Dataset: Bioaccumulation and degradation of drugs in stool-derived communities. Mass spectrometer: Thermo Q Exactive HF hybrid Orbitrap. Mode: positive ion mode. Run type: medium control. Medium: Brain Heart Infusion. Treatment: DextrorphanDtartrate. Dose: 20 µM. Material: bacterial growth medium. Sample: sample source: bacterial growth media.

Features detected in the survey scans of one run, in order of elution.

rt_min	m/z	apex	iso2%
2.86	502.2987	1.3e6	-
2.86	278.1348	1.2e6	-
2.86	519.2929	1.2e6	-
2.86	351.2028	1.1e6	-
2.86	319.1499	1.0e6	-
2.86	450.2568	1.0e6	40
2.86	428.2142	1.0e6	-
2.86	679.6845	9.8e5	-
2.86	507.2690	7.9e5	-
2.86	264.1080	5.8e5	-
2.86	757.3758	4.8e5	-
2.86	369.7293	4.8e5	-
2.86	131.3358	4.7e5	-
2.86	596.3767	4.6e5	-
2.86	680.6858	3.7e5	-
2.87	252.1078	3.7e6	-
2.87	428.2618	2.3e6	-
2.87	463.2037	2.1e6	30
2.87	234.0972	2.1e6	-
2.87	443.2180	1.7e6	-
2.87	348.0706	1.5e6	-
2.87	365.1056	1.2e6	-
2.87	559.2722	8.4e5	-
2.87	318.1296	8.3e5	-
2.87	403.1822	8.0e5	-
2.87	287.1171	7.8e5	-
2.87	358.1720	7.2e5	-
2.87	288.2278	6.8e5	-
2.87	409.2444	6.5e5	-
2.87	214.6344	5.4e5	-
2.87	423.2222	4.6e5	-
2.87	251.6527	4.6e5	-
2.87	103.1233	4.6e5	-
2.87	669.3566	4.5e5	-
2.87	529.3346	4.0e5	-
2.87	95.0607	3.3e5	-
2.87	416.2139	2.5e6	-
2.87	600.2987	2.2e6	-
2.87	661.3310	2.0e6	-
2.87	442.7476	2.0e6	-
2.87	418.2660	1.8e6	-
2.87	724.3150	1.3e6	-
2.87	384.1877	1.1e6	-
2.87	198.0873	1.1e6	-
2.87	267.1011	9.7e5	-
2.87	409.2198	9.2e5	-
2.87	300.1665	8.0e5	-
2.87	381.2136	8.0e5	-
2.87	485.2353	6.4e5	-
2.87	373.1834	6.3e5	-
2.87	422.7357	5.9e5	-
2.87	488.2831	5.6e5	-
2.87	325.1133	5.5e5	-
2.87	352.7265	5.2e5	-
2.87	432.2819	4.5e5	-
2.87	402.1981	3.4e5	-
2.88	414.2713	3.6e6	-
2.88	443.7426	3.4e6	-
2.88	405.1981	3.4e6	-
2.88	185.1285	3.2e6	-
2.88	375.2236	2.9e6	-
2.88	375.2353	2.8e6	-
2.88	373.2447	2.4e6	-
2.88	294.1673	2.2e6	-
2.88	187.1259	1.5e6	-
2.88	398.2036	1.3e6	-
2.88	147.5873	8.8e5	-
2.88	174.1601	7.3e5	-
2.88	626.3872	6.7e5	-
2.88	250.1656	5.6e5	-
2.88	325.0428	5.3e5	-
2.88	421.1926	5.0e5	-
2.88	349.1905	4.7e5	-
2.88	241.1294	3.3e5	-
2.89	357.2497	3.4e6	-
2.89	369.2498	3.3e6	-
2.89	179.1285	3.2e6	-
2.89	400.2555	1.4e6	-
2.89	416.2618	1.4e6	-
2.89	435.2084	1.1e6	-
2.89	111.5591	1.1e6	-
2.89	383.2037	1.1e6	-
2.89	444.2815	9.4e5	-
2.89	425.7245	9.0e5	-
2.89	111.5615	7.9e5	-
2.89	589.2826	7.1e5	-
2.89	474.2674	5.6e5	-
2.89	224.1394	5.1e5	-
2.89	68.5461	5.0e5	-
2.89	229.1547	4.6e5	-
2.89	68.5472	3.2e5	-
2.89	549.3034	3.3e6	-
2.89	360.6875	2.4e6	-
2.89	402.2462	2.1e6	-
2.89	422.2505	2.0e6	-
2.89	617.6511	1.3e6	-
2.89	546.2401	1.1e6	-
2.89	462.2199	1.1e6	-
2.89	412.2188	8.6e5	-
2.89	521.2768	8.6e5	-
2.89	476.1617	8.2e5	-
2.89	386.2037	7.4e5	-
2.89	547.2907	6.6e5	-
2.89	489.2305	6.4e5	-
2.89	612.3718	5.3e5	-
2.89	257.1608	5.2e5	-
2.89	318.6767	5.0e5	-
2.89	61.5447	4.7e5	-
2.89	297.1923	4.7e5	-
2.89	460.2753	4.6e5	-
2.89	318.2027	4.6e5	-
2.89	224.6232	4.2e5	-
2.89	499.2988	4.2e5	-
2.89	346.2088	4.1e5	-
2.89	456.2333	4.0e5	-
2.89	490.2863	3.5e5	-
2.90	679.3527	3.7e6	-
2.90	331.2089	3.6e6	-
2.90	338.1824	3.3e6	-
2.90	382.6861	2.4e6	-
2.90	180.0867	2.3e6	-
2.90	348.1403	2.0e6	-
2.90	345.1769	1.7e6	-
2.90	275.1552	1.6e6	-
2.90	374.2395	1.6e6	-
2.90	490.2148	1.3e6	-
2.90	504.2488	1.2e6	-
2.90	312.1669	1.1e6	-
2.90	225.1236	8.7e5	-
2.90	413.7626	8.5e5	-
2.90	188.1393	8.2e5	-
2.90	489.2768	7.7e5	-
2.90	455.2249	7.4e5	-
2.90	187.0714	6.6e5	-
2.90	548.2935	6.4e5	-
2.90	764.3647	6.2e5	-
2.90	700.3255	4.3e5	-
2.90	363.2008	3.8e5	-
2.91	205.0819	4.0e6	-
2.91	328.1061	3.2e6	-
2.91	373.1719	3.1e6	-
2.91	163.0714	3.0e6	-
2.91	74.0241	2.3e6	-
2.91	201.0870	1.8e6	-
2.91	631.2759	1.5e6	-
2.91	485.7721	9.7e5	-
2.91	368.6976	8.0e5	-
2.91	545.2558	7.9e5	-
2.91	802.4456	7.7e5	-
2.91	406.1818	7.4e5	-
2.91	265.1947	6.4e5	-
2.91	275.1353	6.0e5	-
2.91	302.1347	5.6e5	-
2.91	522.2660	5.3e5	-
2.91	323.1449	5.3e5	-
2.91	581.8150	5.3e5	-
2.91	306.6896	5.2e5	-
2.91	263.6348	5.2e5	-
2.91	350.1561	5.1e5	-
2.91	449.1878	4.7e5	-
2.91	70.0293	4.0e5	-
2.91	597.3063	3.7e5	-
2.91	543.8188	3.7e5	-
2.91	240.0972	3.3e5	-
2.91	310.1763	3.9e6	-
2.91	178.0710	3.4e6	-
2.91	646.6617	3.3e6	-
2.91	259.1401	3.0e6	-
2.91	204.0980	2.9e6	-
2.91	192.0867	2.0e6	-
2.91	561.2518	1.4e6	-
2.91	112.0508	1.2e6	-
2.91	405.7111	1.1e6	-
2.91	389.2156	7.0e5	-
2.91	208.0816	6.9e5	-
2.91	401.7266	6.5e5	-
2.91	556.2979	6.4e5	-
2.91	191.0663	6.3e5	-
2.91	546.2884	6.2e5	-
2.91	317.1456	5.5e5	-
2.91	590.2981	5.4e5	-
2.91	523.2252	5.1e5	-
2.91	728.6957	5.1e5	-
2.91	339.1400	4.9e5	-
2.91	388.1828	4.9e5	-
2.91	886.4152	4.7e5	-
2.91	132.0657	4.7e5	-
2.91	336.6913	4.4e5	-
2.91	392.1661	4.3e5	-
2.91	470.2486	4.2e5	-
2.91	544.7735	3.8e5	-
2.91	381.1508	3.7e5	-
2.91	304.6518	3.7e5	-
2.92	295.1137	4.0e6	-
2.92	324.0593	3.4e6	-
2.92	305.1455	3.3e6	-
2.92	282.1184	3.2e6	-
2.92	303.2028	3.0e6	-
2.92	133.5844	2.6e6	-
2.92	250.0923	2.2e6	-
2.92	161.1285	2.2e6	-
2.92	220.0817	1.9e6	-
2.92	274.1036	1.7e6	-
2.92	231.0977	1.6e6	-
2.92	259.0926	1.5e6	-
2.92	238.0922	1.3e6	-
2.92	408.2091	1.2e6	-
2.92	381.7109	1.1e6	-
2.92	253.0854	9.1e5	-
2.92	249.1452	9.0e5	-
2.92	292.1029	8.9e5	-
2.92	306.1296	8.2e5	-
2.92	411.1614	7.9e5	-
2.92	222.0973	6.9e5	-
2.92	264.1192	6.3e5	-
2.92	283.1525	6.0e5	-
2.92	324.1844	5.1e5	-
2.92	334.1246	4.9e5	-
2.92	279.1980	4.6e5	-
2.92	171.1129	3.9e5	-
2.93	276.1191	4.4e6	-
2.93	253.1296	3.9e6	-
2.93	143.1054	3.3e6	-
2.93	136.5896	3.0e6	-
2.93	262.1036	2.2e6	-
2.93	285.2034	2.1e6	-
2.93	646.3234	1.6e6	-
2.93	309.1293	1.3e6	-
2.93	313.1747	9.8e5	-
2.93	344.2007	9.2e5	-
2.93	432.2440	7.5e5	-
2.93	323.6653	6.6e5	-
2.93	435.1724	6.5e5	-
2.93	389.1667	5.1e5	-
2.93	395.2039	4.9e5	-
2.93	476.2713	4.7e5	-
2.93	666.9965	4.7e5	-
2.93	324.1670	4.6e5	-
2.93	445.2769	3.7e5	-
2.93	222.6447	3.7e5	-
2.93	546.7706	3.6e5	-
2.93	414.1273	3.5e5	-
2.93	234.1085	3.3e6	-
2.93	361.2197	1.3e6	-
2.93	361.2081	1.0e6	-
2.93	436.2405	8.0e5	-
2.93	334.1801	6.9e5	-
2.93	152.0566	5.7e5	-
2.94	272.1718	4.0e6	-
2.94	157.0744	3.5e6	-
2.94	364.0653	3.2e6	-
2.94	446.2607	3.1e6	-
2.94	476.1990	3.0e6	-
2.94	589.3096	1.2e6	-
2.94	695.6729	1.1e6	-
2.94	95.0607	1.0e6	-
2.94	221.0768	9.8e5	-
2.94	404.2504	9.5e5	-
2.94	83.0608	9.5e5	-
2.94	251.1918	9.2e5	-
2.94	93.0451	9.2e5	-
2.94	400.7186	8.4e5	-
2.94	290.2075	7.9e5	-
2.94	207.6267	6.4e5	-
2.94	440.2382	5.9e5	-
2.94	170.0926	5.9e5	-
2.94	272.1900	5.5e5	-
2.94	111.0555	4.6e5	-
2.94	460.2518	4.5e5	-
2.94	195.1232	3.4e5	-
2.95	130.0974	3.4e6	-
2.95	457.2770	2.1e6	-
2.95	675.2837	1.8e6	-
2.95	400.2304	1.8e6	-
2.95	336.1400	1.5e6	-
2.95	257.1973	1.5e6	-
2.95	252.1344	1.4e6	-
2.95	261.1193	1.2e6	-
2.95	260.1718	1.2e6	-
2.95	675.3303	1.2e6	-
2.95	414.2460	1.1e6	-
2.95	408.2342	9.1e5	-
2.95	265.2388	7.5e5	-
2.95	241.1295	6.1e5	-
2.95	315.7129	5.4e5	-
2.95	158.0924	3.8e6	-
2.95	175.7700	1.1e6	-
2.95	315.2028	1.0e6	-
2.95	174.4713	9.9e5	-
2.95	112.0871	8.4e5	-
2.95	181.1565	7.6e5	-
2.95	258.1868	7.6e5	-
2.95	388.2308	6.9e5	-
2.96	582.3013	1.1e6	-
2.96	174.1350	1.1e6	-
2.96	275.1791	6.9e5	-
2.96	439.2371	4.3e5	-
2.97	86.0968	4.1e6	-
2.97	138.1365	2.3e6	-
2.97	263.0874	2.3e6	-
2.97	293.2183	2.3e6	-
2.97	101.1076	1.2e6	-
2.97	146.6139	1.1e6	-
2.97	147.6142	1.1e6	-
2.97	322.7081	1.1e6	-
2.97	102.0916	8.1e5	-
2.97	113.0711	7.0e5	-
2.97	398.2395	6.9e5	-
2.97	111.0919	5.5e5	-
2.97	438.7362	4.5e5	-
2.97	430.2410	4.3e6	-
2.97	490.2144	3.8e6	-
2.97	396.2368	3.7e6	-
2.97	247.6579	3.3e6	-
2.97	372.2241	2.4e6	-
2.97	317.1930	1.9e6	-
2.97	577.2463	1.8e6	-
2.97	360.2241	1.6e6	-
2.97	669.3516	1.5e6	-
2.97	70.0657	1.5e6	-
2.97	313.1871	1.4e6	-
2.97	112.0758	9.5e5	-
2.97	301.1871	9.0e5	-
2.97	191.0663	8.9e5	-
2.97	92.1313	8.8e5	-
2.97	431.2614	8.6e5	-
2.97	131.0835	8.0e5	-
2.97	611.3036	7.8e5	-
2.97	633.3454	5.6e5	-
2.97	61.5385	5.1e5	-
2.97	335.1561	5.1e5	-
2.97	108.0559	4.9e5	-
2.97	329.1936	4.0e5	-
2.97	419.3152	3.8e5	-
2.98	257.2336	4.4e6	-
2.98	289.1870	3.7e6	-
2.98	494.3084	2.8e6	-
2.98	391.2012	2.2e6	-
2.98	134.1006	1.7e6	-
2.98	257.1789	1.1e6	-
2.98	411.2170	9.2e5	-
2.98	493.1778	8.4e5	-
2.98	416.2501	7.9e5	-
2.98	247.1528	7.6e5	-
2.98	425.2624	6.3e5	-
2.98	345.2127	5.6e5	-
2.98	120.6073	5.2e5	-
2.98	475.2879	4.8e5	-
2.98	503.2817	4.6e5	-
2.98	239.6477	4.2e5	-
2.99	257.1244	1.9e6	-
2.99	285.1194	1.5e6	-
2.99	662.8228	1.3e6	-
2.99	558.3249	1.2e6	-
2.99	260.0531	1.2e6	-
2.99	231.6227	9.7e5	-
2.99	533.2746	8.3e5	-
2.99	517.2737	6.1e5	-
2.99	321.1405	3.6e6	-
2.99	319.1976	2.3e6	-
2.99	391.1459	2.1e6	-
2.99	522.7642	1.3e6	-
2.99	657.3285	1.2e6	-
2.99	347.2040	1.1e6	-
2.99	249.0718	8.0e5	-
2.99	534.2523	7.8e5	-
2.99	267.1564	7.4e5	-
2.99	477.7512	7.0e5	-
2.99	64.0327	5.1e5	-
2.99	695.8432	4.8e5	-
2.99	437.2465	4.6e5	-
2.99	353.1751	4.2e5	-
2.99	406.2183	3.6e5	-
2.99	331.1977	3.6e5	-
2.99	64.0884	3.4e5	-
2.99	64.0337	3.2e5	-
3.00	347.1928	3.3e6	-
3.00	208.6526	2.9e6	-
3.00	213.0982	2.9e6	-
3.00	318.1297	1.9e6	-
3.00	375.1986	1.6e6	-
3.00	219.1339	1.5e6	-
3.00	473.2722	1.2e6	-
3.00	416.2254	1.1e6	-
3.00	578.7960	1.0e6	-
3.00	221.0769	1.0e6	-
3.00	314.1462	9.4e5	-
3.00	384.2057	6.3e5	-
3.00	418.2295	6.0e5	-
3.00	340.1978	5.2e5	-
3.00	406.1568	5.2e5	-
3.00	436.7275	5.0e5	-
3.00	474.2560	4.3e5	-
3.00	531.2904	3.5e5	-
3.01	266.1787	2.2e6	-
3.01	319.1613	2.0e6	-
3.01	251.1665	1.7e6	-
3.01	222.6556	1.5e6	-
3.01	294.1481	1.4e6	-
3.01	523.7529	1.2e6	-
